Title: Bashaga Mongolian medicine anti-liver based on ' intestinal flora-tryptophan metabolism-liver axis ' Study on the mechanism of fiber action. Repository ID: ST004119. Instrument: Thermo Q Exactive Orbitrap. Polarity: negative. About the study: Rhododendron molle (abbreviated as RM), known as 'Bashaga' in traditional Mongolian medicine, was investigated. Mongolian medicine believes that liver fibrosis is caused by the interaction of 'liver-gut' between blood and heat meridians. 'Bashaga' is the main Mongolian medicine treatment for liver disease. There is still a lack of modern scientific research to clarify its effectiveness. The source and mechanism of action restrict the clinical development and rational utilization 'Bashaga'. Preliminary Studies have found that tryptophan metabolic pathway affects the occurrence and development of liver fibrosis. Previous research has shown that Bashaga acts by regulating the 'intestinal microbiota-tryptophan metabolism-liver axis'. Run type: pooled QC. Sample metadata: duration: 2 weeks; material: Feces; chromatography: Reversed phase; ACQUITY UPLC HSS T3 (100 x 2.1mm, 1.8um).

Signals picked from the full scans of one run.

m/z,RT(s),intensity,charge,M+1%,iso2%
225.926,112,1.2e5,-,-,-
186.897,112,7.6e4,-,-,-
260.994,112,7.5e4,-,-,-
180.830,112,7.4e4,-,-,-
270.910,112,7.3e4,-,-,-
245.971,112,6.6e4,-,-,-
206.860,112,6.2e4,-,-,-
205.860,112,5.0e4,-,-,-
149.912,112,4.8e4,-,-,-
213.883,112,4.8e4,-,-,-
272.908,112,4.4e4,-,-,-
259.835,112,4.3e4,-,-,-
116.932,112,4.1e4,-,-,-
162.913,112,4.0e4,-,-,-
231.894,112,3.7e4,-,-,-
247.854,112,3.2e4,-,-,-
314.968,112,3.2e4,-,-,-
187.873,112,3.0e4,-,-,-
244.094,112,2.9e4,-,-,-
303.005,112,2.6e4,-,-,-
218.012,112,2.4e4,-,-,-
227.894,112,2.4e4,-,-,-
122.893,114,3.5e5,-,-,-
226.824,114,3.5e5,-,-,-
161.913,114,3.3e5,-,-,-
176.836,114,3.1e5,-,-,-
172.061,114,2.6e5,-,-,-
178.833,114,2.6e5,-,-,-
216.853,114,2.4e5,-,-,-
146.965,114,2.2e5,-,-,-
262.002,114,2.1e5,1,11,16
322.114,114,2.1e5,-,-,-
124.890,114,1.3e5,-,-,-
155.865,114,1.2e5,-,-,-
201.801,114,1.2e5,-,-,-
173.925,114,1.0e5,-,-,-
278.992,114,8.4e4,-,-,-
112.984,114,7.3e4,-,-,-
159.859,114,6.7e4,-,-,-
213.916,114,6.6e4,-,-,-
297.983,114,6.2e4,-,-,-
104.927,114,6.0e4,-,-,-
162.893,114,6.0e4,-,-,-
324.846,114,5.7e4,-,-,-
215.996,114,5.1e4,-,-,-
118.932,114,4.9e4,-,-,-
240.936,114,4.5e4,-,-,-
304.984,114,4.5e4,-,-,-
278.841,114,4.3e4,-,-,-
235.844,114,4.2e4,-,-,-
136.909,114,3.4e4,-,-,-
246.864,114,3.3e4,-,-,-
267.956,114,2.6e4,-,-,-
114.950,114,2.6e4,-,-,-
158.892,114,2.4e4,-,-,-
450.034,117,4.5e4,-,-,-
355.975,117,4.4e4,-,-,-
182.045,117,4.3e4,-,-,-
228.967,117,4.1e4,-,-,-
155.009,117,3.1e4,-,-,-
423.024,117,3.0e4,-,-,-
403.021,117,2.9e4,-,-,-
187.904,117,2.8e4,-,-,-
227.936,119,4.0e5,-,-,-
665.215,119,2.8e5,1,30,-
244.939,119,1.8e5,-,-,-
244.046,119,1.4e5,-,-,-
728.210,119,1.1e5,-,-,-
711.220,119,9.5e4,1,34,-
261.929,119,7.1e4,-,-,-
234.007,119,6.7e4,-,-,-
166.995,119,5.8e4,-,-,-
269.879,119,5.8e4,-,-,-
333.131,119,5.7e4,-,-,-
261.942,119,5.0e4,-,-,-
171.077,119,4.7e4,-,-,-
124.006,119,4.5e4,-,-,-
238.976,119,4.2e4,-,-,-
170.045,119,3.9e4,-,-,-
245.114,119,3.7e4,-,-,-
250.998,119,3.4e4,-,-,-
783.149,119,3.3e4,-,-,-
323.029,119,3.0e4,-,-,-
236.023,121,5.0e5,1,8,-
150.041,121,4.8e5,-,-,-
149.045,121,4.6e5,-,-,-
188.002,121,4.4e5,-,-,-
101.023,121,3.1e5,-,-,-
153.030,121,2.5e5,-,-,-
139.050,121,2.4e5,-,-,-
251.077,121,2.1e5,-,-,-
184.072,121,2.1e5,-,-,-
209.012,121,2.0e5,-,-,-
224.023,121,1.9e5,-,-,-
233.972,121,1.9e5,-,-,-
519.157,121,1.8e5,1,23,-
140.082,121,1.7e5,-,-,-
476.126,121,1.7e5,-,-,-
459.136,121,1.7e5,-,-,-
187.108,121,1.7e5,-,-,-
208.028,121,1.6e5,-,-,-
231.098,121,1.6e5,-,-,-
536.147,121,1.6e5,1,21,-
288.120,121,1.6e5,-,-,-
163.060,121,1.5e5,-,-,-
200.949,121,1.5e5,-,-,-
305.136,121,1.5e5,-,-,-
217.119,121,1.4e5,-,-,-
262.130,121,1.4e5,-,-,-
228.099,121,1.3e5,-,-,-
309.040,121,1.3e5,-,-,-
158.045,121,1.3e5,-,-,-
204.087,121,1.2e5,-,-,-
305.081,121,1.2e5,-,-,-
413.130,121,1.1e5,-,-,-
458.061,121,1.0e5,-,-,-
291.084,121,1.0e5,-,-,-
222.991,121,1.0e5,-,-,-
563.183,121,9.3e4,-,-,-
198.088,121,9.2e4,-,-,-
385.038,121,9.1e4,-,-,-
185.045,121,8.9e4,-,-,-
250.039,121,8.7e4,-,-,-
418.120,121,8.7e4,-,-,-
163.024,121,8.5e4,-,-,-
178.017,121,8.3e4,-,-,-
357.050,121,8.3e4,-,-,-
262.093,121,7.9e4,-,-,-
201.088,121,7.9e4,-,-,-
339.094,121,7.7e4,-,-,-
163.006,121,7.6e4,-,-,-
266.071,121,7.5e4,-,-,-
211.028,121,7.4e4,-,-,-
218.103,121,7.2e4,-,-,-
308.074,121,6.8e4,-,-,-
371.120,121,6.7e4,-,-,-
200.997,121,6.7e4,-,-,-
135.043,121,6.7e4,-,-,-
263.034,121,6.5e4,-,-,-
254.071,121,6.3e4,-,-,-
342.988,121,6.3e4,-,-,-
171.029,121,6.1e4,-,-,-
462.110,121,6.1e4,-,-,-
306.058,121,6.1e4,-,-,-
172.097,121,6.0e4,-,-,-
267.018,121,5.7e4,-,-,-
306.050,121,5.6e4,-,-,-
388.110,121,5.5e4,-,-,-
233.012,121,5.2e4,-,-,-
294.029,121,5.0e4,-,-,-
116.034,121,4.8e4,-,-,-
278.125,121,4.7e4,-,-,-
319.115,121,4.7e4,-,-,-
401.131,121,4.6e4,-,-,-
244.119,121,4.5e4,-,-,-
325.114,121,4.3e4,-,-,-
591.087,121,4.3e4,-,-,-
223.082,121,3.9e4,-,-,-
189.076,121,3.6e4,-,-,-
509.128,121,3.4e4,-,-,-
621.188,121,3.3e4,-,-,-
303.120,121,3.2e4,-,-,-
701.191,121,3.2e4,-,-,-
223.028,121,3.0e4,-,-,-
249.062,121,2.4e4,-,-,-
231.967,123,4.3e5,-,-,-
231.931,123,3.1e5,-,-,-
188.949,123,2.5e5,-,-,-
229.952,123,1.7e5,-,-,-
218.982,123,1.4e5,-,-,-
187.941,123,1.3e5,-,-,-
233.947,123,1.2e5,-,-,-
259.872,123,7.3e4,-,-,-
207.939,123,5.8e4,-,-,-
157.011,123,5.7e4,-,-,-
235.972,123,5.6e4,-,-,-
190.949,123,5.2e4,-,-,-
172.954,123,5.2e4,-,-,-
246.062,123,4.9e4,-,-,-
145.050,123,4.9e4,-,-,-
386.844,123,4.7e4,-,-,-
174.001,123,4.2e4,-,-,-
215.067,123,3.8e4,-,-,-
239.023,123,3.1e4,-,-,-
275.125,125,2.8e5,-,-,-
280.104,125,2.0e5,-,-,-
205.028,125,1.6e5,-,-,-
320.045,125,7.1e4,-,-,-
615.177,125,5.1e4,-,-,-
391.101,125,3.3e4,-,-,-
270.936,125,3.1e4,-,-,-
209.935,125,3.0e4,-,-,-
137.035,127,3.7e5,-,-,-
148.043,127,2.6e5,-,-,-
207.051,127,1.7e5,-,-,-
293.974,127,1.4e5,-,-,-
273.966,127,1.2e5,-,-,-
213.889,127,9.3e4,-,-,-
206.012,127,7.6e4,-,-,-
511.178,127,7.4e4,-,-,-
233.953,127,7.3e4,-,-,-
143.045,127,7.0e4,-,-,-
185.056,127,6.8e4,-,-,-
310.964,127,6.7e4,-,-,-
331.916,127,6.7e4,-,-,-
215.886,127,6.0e4,-,-,-
306.976,127,6.0e4,-,-,-
292.966,127,5.7e4,-,-,-
334.035,127,4.9e4,-,-,-
296.089,127,4.9e4,-,-,-
250.003,127,4.3e4,-,-,-
466.005,127,3.7e4,-,-,-
166.050,127,3.6e4,-,-,-
240.908,127,2.9e4,-,-,-
305.968,127,2.6e4,-,-,-
221.950,129,3.3e5,-,-,-
272.089,129,1.7e5,-,-,-
240.924,129,1.5e5,-,-,-
175.060,129,1.3e5,-,-,-
295.939,129,1.1e5,-,-,-
250.953,129,1.0e5,-,-,-
267.955,129,8.7e4,-,-,-
284.958,129,8.1e4,-,-,-
312.953,129,5.2e4,-,-,-
162.913,129,4.6e4,-,-,-
223.937,129,3.3e4,-,-,-
262.851,129,2.5e4,-,-,-
123.008,129,2.4e4,-,-,-
146.965,132,2.1e5,-,-,-
282.866,132,1.0e5,-,-,-
284.863,132,9.0e4,-,-,-
303.936,132,5.3e4,-,-,-
292.895,132,5.0e4,-,-,-
391.136,132,4.5e4,-,-,-
180.899,132,3.3e4,-,-,-
183.913,132,3.0e4,-,-,-
251.846,134,4.1e5,-,-,-
241.899,134,3.2e5,-,-,-
226.824,134,2.5e5,-,-,-
209.949,134,1.8e5,-,-,-
195.905,134,1.8e5,-,-,-
307.856,134,1.6e5,-,-,-
259.878,134,1.4e5,-,-,-
225.926,134,1.3e5,-,-,-
247.892,134,1.1e5,-,-,-
240.902,134,1.1e5,-,-,-
216.881,134,1.0e5,-,-,-
179.936,134,1.0e5,-,-,-
231.882,134,8.9e4,-,-,-
305.018,134,7.9e4,-,-,-
239.903,134,6.8e4,-,-,-
209.833,134,6.2e4,-,-,-
206.860,134,5.8e4,-,-,-
179.841,134,5.7e4,-,-,-
226.083,134,5.1e4,-,-,-
205.852,134,4.7e4,-,-,-
220.834,134,4.7e4,-,-,-
226.909,134,4.5e4,-,-,-
159.893,134,4.2e4,-,-,-
116.932,134,4.2e4,-,-,-
144.942,134,3.4e4,-,-,-
170.883,134,3.3e4,-,-,-
174.863,134,3.1e4,-,-,-
263.866,134,2.8e4,-,-,-
320.886,134,2.6e4,-,-,-
197.889,134,2.6e4,-,-,-
246.886,134,2.4e4,-,-,-
200.880,134,2.4e4,-,-,-
211.946,134,2.3e4,-,-,-
147.029,136,4.6e5,-,-,-
276.868,136,3.0e5,-,-,-
190.928,136,3.0e5,-,-,-
207.836,136,2.6e5,-,-,-
176.836,136,2.6e5,-,-,-
205.839,136,2.4e5,-,-,-
178.833,136,2.3e5,-,-,-
125.872,136,2.0e5,-,-,-
261.851,136,2.0e5,-,-,-
252.916,136,1.9e5,-,-,-
116.920,136,1.5e5,-,-,-
232.858,136,1.5e5,-,-,-
157.862,136,1.4e5,-,-,-
129.018,136,1.3e5,-,-,-
224.921,136,1.3e5,-,-,-
173.925,136,1.2e5,-,-,-
215.868,136,1.1e5,-,-,-
352.854,136,1.1e5,-,-,-
145.930,136,1.0e5,-,-,-
203.855,136,1.0e5,-,-,-
234.856,136,9.8e4,-,-,-
204.863,136,9.5e4,-,-,-
146.922,136,9.4e4,-,-,-
242.887,136,8.1e4,-,-,-
324.846,136,8.0e4,-,-,-
262.858,136,7.6e4,-,-,-
278.853,136,7.5e4,-,-,-
203.845,136,7.4e4,-,-,-
163.846,136,7.2e4,-,-,-
253.843,136,7.2e4,-,-,-
161.849,136,7.1e4,-,-,-
218.876,136,7.0e4,-,-,-
225.897,136,6.9e4,-,-,-
199.851,136,6.9e4,-,-,-
269.907,136,6.9e4,-,-,-
309.856,136,6.7e4,-,-,-
241.911,136,6.5e4,-,-,-
177.844,136,6.2e4,-,-,-
362.875,136,6.0e4,-,-,-
188.858,136,6.0e4,-,-,-
278.841,136,5.9e4,-,-,-
193.815,136,5.8e4,-,-,-
182.919,136,5.6e4,-,-,-
164.835,136,5.2e4,-,-,-
244.897,136,5.0e4,-,-,-
192.928,136,5.0e4,-,-,-
187.850,136,5.0e4,-,-,-
233.930,136,5.0e4,-,-,-
214.892,136,4.8e4,-,-,-
148.918,136,4.7e4,-,-,-
173.870,136,4.7e4,-,-,-
217.860,136,4.6e4,-,-,-
163.913,136,4.4e4,-,-,-
189.850,136,4.4e4,-,-,-
163.940,136,4.1e4,-,-,-
233.856,136,4.0e4,-,-,-
156.894,136,3.8e4,-,-,-
228.821,136,3.7e4,-,-,-
369.844,136,3.7e4,-,-,-
178.915,136,3.6e4,-,-,-
280.869,136,3.5e4,-,-,-
246.864,136,3.5e4,-,-,-
326.847,136,3.3e4,-,-,-
159.886,136,3.1e4,-,-,-
209.918,136,3.0e4,-,-,-
161.893,136,2.9e4,-,-,-
336.859,136,2.7e4,-,-,-
164.895,136,2.6e4,-,-,-
154.868,136,2.4e4,-,-,-
221.842,136,2.3e4,-,-,-
144.922,138,2.4e5,-,-,-
735.220,140,1.2e5,-,-,-
608.168,140,8.7e4,-,-,-
698.199,140,7.1e4,-,-,-
200.056,142,5.0e5,-,-,-
172.061,142,4.9e5,-,-,-
399.115,142,4.0e5,-,-,-
326.091,142,3.4e5,-,-,-
257.971,142,3.1e5,-,-,-
260.114,142,3.0e5,-,-,-
361.125,142,2.9e5,-,-,-
390.014,142,2.9e5,-,-,-
350.110,142,2.5e5,-,-,-
301.104,142,2.5e5,-,-,-
303.120,142,2.3e5,-,-,-
665.214,142,2.3e5,-,-,-
232.082,142,2.2e5,-,-,-
320.045,142,2.1e5,-,-,-
473.151,142,2.0e5,-,-,-
545.173,142,2.0e5,-,-,-
591.178,142,1.9e5,-,-,-
561.167,142,1.9e5,-,-,-
723.219,142,1.9e5,-,-,-
216.051,142,1.8e5,-,-,-
237.007,142,1.7e5,-,-,-
335.092,142,1.7e5,-,-,-
236.023,142,1.7e5,-,-,-
603.178,142,1.6e5,-,-,-
677.213,142,1.6e5,-,-,-
519.157,142,1.6e5,-,-,-
635.203,142,1.6e5,-,-,-
291.018,142,1.5e5,-,-,-
266.946,142,1.5e5,-,-,-
347.110,142,1.5e5,-,-,-
179.001,142,1.5e5,-,-,-
681.209,142,1.4e5,-,-,-
168.066,142,1.4e5,-,-,-
711.220,142,1.4e5,-,-,-
813.252,142,1.4e5,-,-,-
198.088,142,1.3e5,-,-,-
234.956,142,1.3e5,-,-,-
240.968,142,1.3e5,-,-,-
401.130,142,1.3e5,-,-,-
187.072,142,1.3e5,-,-,-
333.130,142,1.3e5,-,-,-
341.109,142,1.2e5,-,-,-
809.256,142,1.2e5,-,-,-
271.130,142,1.2e5,-,-,-
413.130,142,1.2e5,-,-,-
190.071,142,1.1e5,-,-,-
332.146,142,1.1e5,-,-,-
201.051,142,1.0e5,-,-,-
300.120,142,1.0e5,-,-,-
299.136,142,1.0e5,-,-,-
295.104,142,9.9e4,-,-,-
185.092,142,9.6e4,-,-,-
242.114,142,9.4e4,-,-,-
258.110,142,9.4e4,-,-,-
557.045,142,9.2e4,-,-,-
339.094,142,9.1e4,-,-,-
246.135,142,8.8e4,-,-,-
